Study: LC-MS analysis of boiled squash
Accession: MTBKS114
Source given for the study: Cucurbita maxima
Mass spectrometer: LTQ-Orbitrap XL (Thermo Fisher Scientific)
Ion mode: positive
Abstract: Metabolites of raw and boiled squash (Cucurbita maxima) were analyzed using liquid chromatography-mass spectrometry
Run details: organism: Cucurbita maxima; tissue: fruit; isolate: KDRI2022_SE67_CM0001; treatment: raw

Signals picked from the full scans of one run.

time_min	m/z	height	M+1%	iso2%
51.00	235.175	2.6e5	-	-
51.00	378.042	1.5e5	-	-
51.00	376.029	7.3e4	-	-
51.08	341.266	3.0e5	17	-
51.08	364.342	9.5e4	21	-
51.13	366.298	1.2e5	19	-
51.13	344.316	1.0e5	25	-
51.15	429.261	1.3e5	22	-
51.15	834.407	1.1e5	-	-
51.15	235.168	9.1e4	-	-
51.28	601.425	3.8e5	47	12
51.28	617.420	1.5e5	-	-
51.28	1119.630	8.3e4	123	-
51.30	618.428	4.7e5	-	-
51.35	549.488	9.2e4	-	-
51.38	575.413	2.2e5	-	-
51.38	583.414	8.0e4	-	-
51.40	235.188	1.3e5	-	-
51.48	575.464	7.9e4	-	-
51.50	730.245	1.5e5	47	34
51.50	309.004	7.3e4	-	-
51.53	707.169	2.2e5	53	-
51.53	818.412	1.4e5	-	-
51.61	667.177	8.7e4	39	-
51.63	702.214	5.7e5	43	31
51.63	235.169	1.4e5	-	-
51.63	235.171	8.1e4	-	-
51.66	482.405	3.5e5	26	-
51.66	487.360	3.0e5	29	-
51.68	767.156	5.9e5	28	70
51.68	614.484	2.3e5	29	-
51.68	623.250	1.7e5	36	-
51.68	510.436	1.7e5	30	-
51.68	771.149	1.1e5	34	-
51.68	419.036	9.7e4	-	-
51.68	1119.630	8.0e4	173	-
51.71	280.263	4.6e5	17	-
51.71	235.174	2.3e5	-	-
51.71	617.420	1.7e5	-	-
51.71	353.121	1.5e5	16	15
51.71	378.044	1.3e5	-	-
51.73	235.184	3.9e5	-	-
51.73	619.437	3.4e5	44	9
51.73	427.245	2.9e5	28	-
51.73	235.175	2.8e5	-	-
51.73	376.030	9.0e4	-	-
51.73	311.001	7.5e4	-	-
51.78	618.428	4.4e5	-	-
51.81	601.425	5.5e5	43	-
51.81	429.261	1.1e5	-	-
51.91	570.457	3.2e5	34	-
51.91	422.384	3.1e5	28	-
51.91	639.402	1.5e5	39	-
51.93	399.308	3.3e5	22	-
51.93	394.352	2.4e5	18	-
51.93	377.326	8.0e4	22	-
51.96	719.434	7.4e4	47	-
52.03	526.431	4.0e5	-	-
52.03	425.305	2.2e5	33	-
52.03	470.363	2.1e5	26	-
52.06	531.387	2.4e5	-	-
52.06	554.462	1.1e5	25	-
52.06	570.325	8.4e4	-	-
52.11	527.435	1.2e5	-	-
52.11	376.318	1.1e5	-	-
52.11	834.909	1.1e5	-	-
52.11	393.279	8.4e4	-	-
52.13	355.282	3.9e5	20	-
52.13	378.358	2.1e5	19	-
52.13	350.326	1.1e5	-	-
52.13	532.390	7.2e4	-	-
52.21	376.027	8.0e4	-	-
52.23	625.275	2.6e5	-	-
52.23	483.408	1.1e5	-	-
52.31	308.000	5.6e5	-	-
52.33	607.265	5.1e5	31	-
52.33	438.379	2.6e5	25	-
52.33	1139.652	2.2e5	69	-
52.33	466.410	2.1e5	24	-
52.33	1151.282	9.6e4	-	-
52.36	443.334	4.4e5	21	-
52.41	429.261	7.2e4	-	-
52.43	483.344	7.7e4	33	-
52.46	579.270	8.7e4	-	-
52.48	1123.642	1.2e5	-	-
52.48	235.170	1.0e5	-	-
52.51	618.428	1.8e5	-	-
52.51	626.279	9.7e4	-	-
52.53	309.997	5.8e5	-	-
52.53	475.387	2.7e5	28	-
52.53	427.245	1.8e5	-	-
52.53	1253.532	1.7e5	68	39
52.53	818.914	1.2e5	-	-
52.53	619.437	1.2e5	47	-
52.53	376.028	9.6e4	-	-
52.53	1153.281	8.3e4	-	-
52.53	617.420	7.9e4	-	-
52.53	609.300	7.5e4	-	-
52.53	235.194	7.4e4	-	-
52.56	612.290	9.2e4	-	-
52.61	682.634	2.6e5	48	-
52.66	601.425	1.7e5	45	-
52.68	311.994	1.6e5	-	-
52.68	380.042	1.1e5	-	-
52.68	641.270	1.0e5	-	-
52.73	666.604	1.5e5	-	-
52.73	537.488	1.0e5	-	-
52.73	1286.169	8.2e4	-	-
52.78	235.186	3.1e5	14	-
52.78	378.045	1.6e5	-	-
52.78	235.189	1.2e5	-	-
52.78	553.595	1.1e5	-	-
52.78	376.049	9.2e4	-	-
52.78	609.305	8.0e4	-	-
52.78	609.257	7.7e4	-	-
52.81	418.286	7.9e4	-	-
52.86	401.284	4.5e5	28	-
52.86	643.588	2.0e5	-	-
52.86	653.572	7.4e4	-	-
52.88	953.743	7.4e4	-	-
52.91	907.700	9.1e4	-	-
52.93	378.043	1.4e5	-	-
52.96	649.360	1.4e5	-	-
52.96	577.480	7.7e4	-	-
52.98	554.176	2.2e5	25	19
52.98	929.684	7.4e4	-	-
53.01	669.418	2.3e5	33	-
53.01	711.481	1.6e5	-	-
53.01	951.727	1.2e5	67	-
53.01	1152.283	9.9e4	-	-
53.01	1111.686	9.2e4	-	-
53.01	969.738	7.9e4	-	-
53.09	915.705	1.9e5	-	-
53.09	818.982	1.7e5	-	-
53.09	935.733	1.5e5	78	-
53.09	1127.690	1.3e5	-	-
53.09	480.984	1.1e5	-	-
53.09	932.704	9.7e4	-	-
53.11	814.988	3.1e5	30	86
53.11	1036.666	2.3e5	-	-
53.11	812.991	1.4e5	-	-
53.11	695.434	1.3e5	36	-
53.11	967.722	1.3e5	54	-
53.11	429.261	1.2e5	22	-
53.11	797.397	8.8e4	-	-
53.11	478.986	8.2e4	-	-
53.11	1124.647	8.2e4	-	-
53.11	376.048	7.9e4	-	-
53.11	712.484	7.6e4	-	-
53.11	375.306	7.5e4	-	-
53.14	235.175	3.3e5	-	-
53.14	918.725	8.3e4	-	-
53.19	374.303	3.5e5	-	-
53.19	817.989	9.9e4	-	-
53.24	933.716	2.6e5	65	-
53.24	961.645	2.1e5	69	-
53.24	1109.682	2.1e5	76	-
53.24	949.711	1.8e5	63	-
53.24	931.700	1.6e5	-	-
53.24	1037.664	1.0e5	-	-
53.24	693.528	8.0e4	54	-
53.24	1167.492	7.6e4	-	-
53.26	1035.664	2.9e5	-	-
53.26	745.450	9.1e4	38	-
53.26	753.568	8.1e4	53	-
53.29	463.318	1.9e5	30	-
53.29	916.709	1.3e5	89	-
53.29	1020.455	9.1e4	-	-
53.29	1226.301	8.7e4	-	-
53.29	704.616	8.5e4	46	-
53.29	909.717	8.5e4	76	-
53.29	563.464	7.6e4	-	-
53.31	821.908	3.4e5	-	-
53.31	628.499	7.5e4	35	-
53.34	445.256	9.1e4	-	-
53.36	723.378	1.3e5	-	-
53.39	358.980	7.3e4	-	-
53.41	584.473	1.1e5	36	-
53.41	1093.473	8.8e4	-	-
53.44	821.406	4.1e5	-	-
53.44	1019.454	1.2e5	-	-
53.44	1227.300	7.8e4	73	-
53.49	602.434	7.8e4	49	-
53.57	617.420	1.4e5	47	-
53.57	1007.240	8.3e4	56	-
53.59	1003.244	4.6e5	-	-
53.59	1005.243	3.1e5	-	-
53.59	545.402	1.7e5	-	-
53.59	540.447	1.5e5	42	-
53.59	832.397	1.2e5	-	-
53.59	589.428	1.2e5	-	-
53.61	235.175	3.1e5	-	-
53.61	376.029	8.5e4	-	-
53.66	399.211	2.4e5	16	9
53.71	1004.245	3.9e5	-	-
53.71	501.376	2.3e5	-	-
53.71	524.452	8.2e4	-	-
53.74	1022.216	7.4e4	-	-
53.76	1006.242	1.8e5	-	-
53.76	235.169	9.4e4	-	-
